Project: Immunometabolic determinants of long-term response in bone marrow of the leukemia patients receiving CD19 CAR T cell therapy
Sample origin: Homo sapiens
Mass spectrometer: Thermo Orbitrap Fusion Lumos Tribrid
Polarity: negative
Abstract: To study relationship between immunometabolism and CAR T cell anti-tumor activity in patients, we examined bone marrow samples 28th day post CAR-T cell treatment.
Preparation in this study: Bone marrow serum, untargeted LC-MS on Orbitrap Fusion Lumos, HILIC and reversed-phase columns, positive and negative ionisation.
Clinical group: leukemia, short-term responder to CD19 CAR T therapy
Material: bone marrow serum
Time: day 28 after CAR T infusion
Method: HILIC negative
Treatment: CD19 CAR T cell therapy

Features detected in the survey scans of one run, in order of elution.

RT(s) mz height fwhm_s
434 99.0087 1.9e5 9
434 160.0615 1.8e5 5
434 170.0071 1.7e5 5
434 147.0662 1.6e5 7
434 311.1687 1.5e5 6
434 179.0608 1.4e5 4
434 367.1055 1.3e5 5
434 401.0760 1.2e5 5
434 325.1845 1.1e5 7
434 300.0573 9.7e4 8
434 167.9520 9.2e4 5
434 253.0565 8.8e4 6
434 129.0193 8.6e4 18
434 359.1197 7.5e5 5
434 293.1759 5.0e5 6
434 183.0159 2.5e5 5
434 155.0018 2.4e5 21
434 94.9806 1.6e5 21
434 211.0585 1.5e5 9
434 245.9837 1.5e5 4
434 236.1054 1.4e5 6
434 273.0745 1.3e5 4
434 299.0984 1.3e5 5
434 267.0721 9.5e4 5
434 282.1111 8.0e4 4
434 299.0062 8.0e4 12
434 191.0198 7.9e4 11
435 293.0491 1.1e6 8
435 103.0037 4.2e5 5
435 353.1025 2.6e5 4
435 97.0294 1.4e5 5
435 403.0004 1.1e5 5
435 99.0451 1.1e5 8
435 85.0295 1.2e6 5
435 123.1157 1.0e6 4
435 149.0455 8.1e5 9
435 95.0138 5.8e5 8
435 125.0243 4.1e5 6
435 83.0138 2.5e5 8
435 187.0975 1.9e5 2
435 303.1792 1.9e5 3
435 171.0663 1.7e5 2
435 125.1189 1.6e5 4
435 306.2011 1.3e5 2
435 163.0612 1.2e5 13
436 271.2331 9.3e5 2
436 180.0666 7.9e5 3
436 262.0697 4.0e5 3
436 202.0485 2.1e5 2
437 127.0011 9.6e5 2
437 280.0777 2.6e5 3
437 205.1187 2.4e5 3
437 444.0843 2.3e5 2
437 526.0880 9.9e4 2
437 534.1378 8.8e5 3
437 616.1416 3.7e5 3
437 362.0810 3.1e5 2
437 698.1445 1.6e5 2
437 284.0518 1.4e5 3
437 448.0581 1.1e5 2
437 344.0730 7.8e4 3
438 156.0527 9.2e5 3
438 96.0203 7.7e5 3
438 194.9887 4.4e5 5
438 442.0690 3.3e5 3
438 238.0558 3.2e5 3
438 141.0049 2.9e5 2
438 402.0614 1.1e5 3
438 131.0350 9.5e5 2
438 114.0561 8.4e5 3
438 196.0591 8.2e5 3
438 141.0020 3.9e5 8
438 360.0656 3.0e5 2
438 524.0713 2.6e5 2
438 278.0623 2.1e5 2
438 118.9696 1.9e5 8
438 343.0621 1.8e5 9
439 178.2973 1.2e6 5
439 140.7868 4.3e5 6
439 157.0120 2.6e5 6
439 280.9786 2.1e5 7
439 320.0593 1.9e5 3
439 235.0200 1.3e5 4
439 261.0592 7.3e5 10
439 116.9725 5.1e5 8
439 221.0665 1.7e5 3
439 124.0015 1.5e5 5
440 82.0033 3.8e5 7
440 223.0366 3.2e5 5
440 319.0385 2.7e5 6
440 444.9861 1.7e5 7
441 76.2571 4.1e5 6
441 537.0168 3.8e5 6
441 70.3378 3.5e5 5
441 96.7583 3.4e5 5
441 70.3390 3.0e5 5
441 362.9819 2.7e5 7
441 619.0212 2.2e5 6
441 473.3311 1.4e5 12
441 139.0264 1.1e6 2
441 178.2951 7.9e5 4
441 455.0139 6.6e5 6
441 141.2467 4.0e5 6
441 139.2355 2.6e5 7
441 499.0410 2.1e5 5
441 99.0063 2.1e5 12
441 117.2596 2.0e5 6
441 79.4495 1.6e5 2
441 107.0351 1.6e5 7
442 253.0306 5.3e5 6
442 76.2557 4.5e5 6
442 209.0043 4.1e5 7
442 96.7564 3.8e5 6
442 401.0412 2.4e5 6
442 117.2573 2.3e5 5
442 181.0604 2.2e5 13
442 452.0198 7.3e5 2
442 370.0167 6.9e5 2
442 335.0337 6.8e5 6
442 155.0326 5.0e5 7
442 417.0371 4.7e5 6
442 403.0834 4.6e5 9
442 142.8328 2.5e5 7
443 238.0932 1.2e6 8
443 97.0295 1.4e5 3
444 170.0072 1.5e5 3
444 153.0170 5.0e5 10
444 235.0201 1.4e5 3
444 283.0414 1.1e5 2
445 201.0380 5.0e5 4
445 304.1853 1.4e5 4
445 116.0353 1.4e5 3
445 293.0492 3.9e5 4
445 221.0666 2.3e5 5
445 121.0295 1.5e5 5
446 146.0457 1.8e5 3
446 129.0557 1.7e5 5
446 308.0988 2.0e5 5
446 276.9917 1.7e5 5
446 181.0718 1.0e5 10
446 302.6607 8.8e4 3
447 194.9886 8.7e5 5
447 374.0449 2.4e5 4
447 456.0482 1.9e5 3
447 292.0415 1.7e5 4
447 358.9950 1.1e5 4
447 440.9979 1.1e5 4
447 223.0823 8.7e4 115
447 538.0507 8.2e4 4
448 210.0383 1.1e6 4
448 430.0734 8.8e5 4
448 512.0765 5.5e5 4
448 89.0265 2.6e5 9
448 594.0801 2.6e5 3
448 490.0949 2.4e5 4
448 408.0915 2.3e5 3
448 235.1215 8.2e4 5
448 179.0382 6.2e5 4
448 150.0560 4.8e5 4
448 175.0248 4.6e5 3
448 131.0350 2.9e5 2
448 75.0087 2.4e5 11
448 99.0087 1.1e5 21
449 470.1222 4.6e5 2
449 492.1042 3.8e5 2
449 143.0261 6.7e5 3
449 260.0234 1.8e5 4
449 76.0483 1.6e5 2
449 202.0413 9.9e4 5
450 391.0451 6.6e5 3
450 473.0483 3.5e5 3
450 555.0516 1.2e5 3
450 465.1629 8.0e4 3
451 101.0244 7.3e5 8
451 253.0929 2.8e5 3
451 143.9911 2.3e5 2
451 177.0405 2.0e5 15
451 180.0336 1.8e5 4
451 313.1142 8.4e4 2
451 262.0366 7.8e4 4
452 119.0350 7.1e5 6
452 201.0380 2.7e5 2
452 121.0295 1.5e5 4
452 358.9950 1.3e5 5
452 633.0365 5.5e5 4
452 94.9806 2.2e5 5
452 715.0399 2.0e5 4
452 276.9917 1.7e5 5
452 291.0075 1.7e5 5
452 235.1214 1.3e5 5
452 440.9982 1.3e5 4
452 141.0047 1.3e5 4
452 373.0106 1.1e5 4
452 455.0140 8.3e4 4
453 194.9886 1.1e6 19
453 201.0200 1.5e5 5
453 99.0063 1.4e5 19
453 352.2130 9.1e4 5
453 101.0020 8.8e4 7
454 179.0382 6.0e5 16
